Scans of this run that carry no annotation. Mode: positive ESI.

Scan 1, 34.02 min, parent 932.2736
918.186 = 24; 914.984 = 12; 909.239 = 15; 903.144 = 26
902.510 = 26; 901.460 = 12; 874.093 = 24; 871.754 = 11
863.633 = 21; 790.487 = 406; 789.769 = 377; 682.677 = 18
681.745 = 30; 654.636 = 29; 653.540 = 107; 649.808 = 70
648.856 = 999

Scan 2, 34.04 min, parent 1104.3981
1081.279 = 68; 1075.527 = 47; 1065.549 = 28; 1057.677 = 16
1046.002 = 95; 1044.106 = 13; 1036.413 = 73; 1025.366 = 15
1024.074 = 44; 1021.343 = 18; 1016.662 = 31; 1012.133 = 37
1010.108 = 14; 995.159 = 21; 994.422 = 102; 993.515 = 456
988.376 = 25; 984.334 = 30; 978.644 = 19; 955.069 = 56
954.053 = 999; 953.079 = 197; 932.169 = 28; 910.501 = 25
909.692 = 87; 847.396 = 30; 824.899 = 13; 815.448 = 17
813.976 = 19; 812.874 = 920; 812.135 = 445; 800.673 = 20
792.631 = 70; 786.660 = 22; 782.718 = 17; 780.489 = 39

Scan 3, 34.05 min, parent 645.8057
627.801 = 31; 617.061 = 14; 587.632 = 33; 583.535 = 10
577.814 = 23; 573.516 = 13; 560.958 = 10; 553.829 = 22
545.664 = 58; 529.742 = 23; 527.645 = 15; 519.630 = 33
517.828 = 13; 487.427 = 14; 390.403 = 58; 389.337 = 711
367.370 = 15; 334.402 = 58; 333.246 = 999; 313.372 = 12

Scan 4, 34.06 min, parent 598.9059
584.432 = 999; 581.598 = 634; 570.625 = 723; 569.697 = 884
566.633 = 171; 565.658 = 304; 562.439 = 278; 554.074 = 254
552.735 = 623; 551.591 = 124; 541.865 = 154; 534.842 = 493
531.870 = 556; 530.918 = 466; 521.442 = 363; 516.360 = 190
514.402 = 650; 513.352 = 225; 501.786 = 224; 483.280 = 492
473.068 = 299; 471.287 = 163; 462.692 = 172; 458.307 = 268
439.149 = 295; 430.866 = 988; 415.194 = 286; 379.255 = 459
375.430 = 160; 331.671 = 336; 319.383 = 177; 315.067 = 730
273.024 = 181; 260.963 = 124; 247.229 = 184; 229.110 = 316

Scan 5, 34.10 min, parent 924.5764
908.779 = 60; 905.988 = 48; 905.058 = 160; 895.230 = 154
886.346 = 32; 885.171 = 115; 866.824 = 230; 866.050 = 184
864.718 = 58; 863.703 = 36; 855.658 = 30; 851.419 = 999
850.284 = 87; 846.472 = 48; 832.068 = 515; 813.607 = 44
798.303 = 62; 796.929 = 38; 788.852 = 76; 783.129 = 47
775.293 = 33; 768.982 = 31; 750.789 = 37; 748.034 = 31
728.679 = 51; 703.353 = 33; 690.225 = 30; 676.530 = 52
667.673 = 47; 657.024 = 34; 645.324 = 35; 642.964 = 34
641.810 = 325; 639.801 = 271; 593.844 = 31; 547.659 = 30

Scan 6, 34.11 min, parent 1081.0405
1061.878 = 40; 1060.944 = 138; 1051.772 = 98; 1045.891 = 34
1041.627 = 25; 1021.711 = 100; 1019.141 = 45; 1014.775 = 25
1013.355 = 21; 1012.591 = 665; 1002.061 = 146; 996.639 = 34
987.910 = 33; 981.083 = 129; 971.400 = 94; 965.497 = 53
964.507 = 169; 962.555 = 83; 954.475 = 434; 953.385 = 69
938.422 = 26; 932.644 = 37; 931.562 = 672; 930.877 = 665
905.909 = 30; 904.812 = 35; 790.506 = 459; 789.774 = 999
784.695 = 22; 780.717 = 256; 778.753 = 80; 777.390 = 21
768.195 = 29; 665.102 = 24; 660.649 = 30; 632.647 = 58

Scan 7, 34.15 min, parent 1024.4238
1005.792 = 41; 1004.717 = 107; 1001.533 = 61; 995.245 = 81
994.229 = 186; 992.204 = 39; 988.733 = 40; 980.109 = 94
968.555 = 55; 967.121 = 85; 965.960 = 179; 959.649 = 42
956.575 = 999; 951.547 = 29; 924.126 = 61; 903.928 = 56
896.515 = 60; 882.335 = 61; 865.874 = 59; 837.162 = 82
834.792 = 41; 792.723 = 212; 790.559 = 475; 788.598 = 105
786.994 = 41; 782.673 = 539; 780.728 = 542; 743.594 = 36
741.576 = 69; 740.501 = 36; 697.689 = 41; 649.528 = 59
648.836 = 104; 642.513 = 36; 579.167 = 37; 515.358 = 27

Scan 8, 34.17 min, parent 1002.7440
988.408 = 169; 985.291 = 269; 983.142 = 110; 982.217 = 95
973.474 = 211; 969.996 = 90; 967.566 = 84; 959.972 = 110
956.666 = 86; 953.232 = 122; 947.562 = 123; 944.861 = 166
943.498 = 160; 941.236 = 225; 939.460 = 125; 936.165 = 115
929.425 = 226; 902.820 = 897; 902.002 = 419; 889.045 = 89
888.228 = 406; 861.446 = 99; 860.382 = 999; 834.779 = 94
808.832 = 825; 798.949 = 114; 796.956 = 201; 794.731 = 119
793.572 = 87; 768.538 = 110; 767.698 = 141; 720.168 = 97
711.108 = 106; 696.872 = 153; 626.613 = 218; 552.135 = 127

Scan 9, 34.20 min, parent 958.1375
934.605 = 696; 929.159 = 768; 924.017 = 210; 918.710 = 429
914.596 = 367; 911.699 = 999; 900.492 = 212; 899.813 = 250
898.155 = 338; 896.608 = 195; 885.205 = 190; 884.482 = 835
873.095 = 415; 865.509 = 381; 858.876 = 521; 858.157 = 562
853.889 = 209; 844.038 = 664; 841.425 = 656; 840.003 = 210
831.961 = 317; 830.195 = 405; 821.641 = 294; 816.069 = 283
808.109 = 251; 800.924 = 279; 784.801 = 539; 783.944 = 336
782.651 = 850; 734.960 = 337; 679.516 = 417; 661.990 = 217
647.879 = 249; 645.787 = 448; 487.288 = 216; 461.011 = 261

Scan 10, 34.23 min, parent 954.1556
939.645 = 11; 936.148 = 32; 935.071 = 25; 934.307 = 24
923.993 = 11; 914.661 = 12; 896.332 = 14; 893.958 = 18
880.567 = 90; 861.999 = 14; 861.358 = 20; 844.184 = 14
841.720 = 12; 836.629 = 13; 833.649 = 11; 812.448 = 524
811.758 = 343; 792.848 = 17; 780.632 = 30; 778.762 = 28
698.767 = 25; 697.612 = 130; 671.778 = 130; 670.810 = 999
660.543 = 13; 659.504 = 49; 536.614 = 15; 535.522 = 16

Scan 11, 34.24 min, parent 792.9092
786.561 = 27; 774.698 = 26; 773.617 = 49; 764.007 = 19
734.760 = 331; 733.671 = 25; 732.713 = 81; 724.587 = 999
722.641 = 17; 676.729 = 442; 674.635 = 423; 672.698 = 76
666.736 = 510; 664.771 = 159; 649.817 = 22; 618.854 = 26
608.814 = 67; 606.734 = 45; 598.943 = 14; 560.851 = 34
558.749 = 70; 556.947 = 14; 550.702 = 55; 548.779 = 41
509.711 = 16; 506.819 = 10; 490.729 = 22; 459.668 = 15
444.696 = 14; 432.951 = 15; 254.771 = 17

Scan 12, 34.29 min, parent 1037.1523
1025.437 = 37; 1018.876 = 24; 1018.091 = 122; 1017.403 = 256
1014.268 = 62; 1007.841 = 23; 1003.141 = 126; 980.219 = 40
979.369 = 45; 978.603 = 94; 976.277 = 40; 968.569 = 999
964.660 = 23; 958.327 = 74; 937.031 = 24; 926.383 = 41
923.026 = 57; 920.814 = 38; 918.994 = 25; 910.893 = 18
910.257 = 15; 886.820 = 76; 884.945 = 24; 804.687 = 40
802.656 = 91; 800.559 = 150; 794.720 = 142; 792.700 = 76
784.710 = 196; 782.696 = 217; 780.562 = 19; 746.241 = 30
739.176 = 16; 712.853 = 34; 680.395 = 24; 491.702 = 20

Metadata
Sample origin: Actaea racemosa
Mass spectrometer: LTQ XL
Material: seed extract
Title: Analysis of botanicals and botanical supplements by LC-MS/MS-based molecular networking: approaches for annotating plant metabolites and authentication
